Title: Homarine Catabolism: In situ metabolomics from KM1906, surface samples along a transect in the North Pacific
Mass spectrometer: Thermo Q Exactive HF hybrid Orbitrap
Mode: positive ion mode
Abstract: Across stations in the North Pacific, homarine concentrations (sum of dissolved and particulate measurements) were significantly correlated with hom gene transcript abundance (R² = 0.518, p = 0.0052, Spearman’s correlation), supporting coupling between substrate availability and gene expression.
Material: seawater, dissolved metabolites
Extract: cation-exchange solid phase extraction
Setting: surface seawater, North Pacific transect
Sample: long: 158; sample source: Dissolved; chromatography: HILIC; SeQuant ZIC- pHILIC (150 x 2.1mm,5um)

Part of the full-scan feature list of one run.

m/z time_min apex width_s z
140.082 10.93 3.1e4 27 -
115.087 10.93 2.0e4 80 -
95.019 10.93 1.8e4 39 -
233.915 10.93 1.8e4 28 -
193.053 10.95 7.3e4 18 -
277.098 10.95 2.6e4 77 -
158.056 10.95 1.5e4 7 -
245.113 10.96 5.3e4 18 -
212.040 10.96 3.2e4 17 -
243.109 10.96 2.7e4 19 -
340.349 10.96 1.9e4 16 -
174.113 10.96 1.8e4 22 -
230.085 10.96 1.7e4 44 -
356.280 10.96 1.6e4 25 -
232.129 10.96 1.5e4 12 -
214.004 10.98 5.6e4 19 -
174.994 10.98 2.0e4 81 -
188.948 10.98 1.7e4 41 -
222.113 10.98 1.5e4 6 -
250.047 10.99 3.4e4 11 -
129.041 10.99 2.5e4 19 -
132.965 10.99 1.7e4 8 -
278.012 10.99 1.6e4 12 -
276.978 10.99 1.6e4 15 -
60.058 11.01 5.3e4 40 -
177.030 11.01 3.1e4 20 -
249.013 11.01 2.6e4 18 -
380.859 11.01 1.9e4 7 -
303.051 11.01 1.7e4 7 -
343.055 11.02 3.4e4 13 -
134.101 11.02 3.3e4 17 -
213.074 11.02 2.9e4 20 -
171.051 11.02 2.8e4 19 -
243.002 11.02 2.1e4 16 -
189.985 11.02 2.0e4 14 -
171.074 11.04 4.1e4 16 -
325.033 11.04 2.2e4 9 -
196.976 11.04 2.0e4 74 -
254.101 11.04 1.9e4 14 -
273.959 11.04 1.8e4 7 -
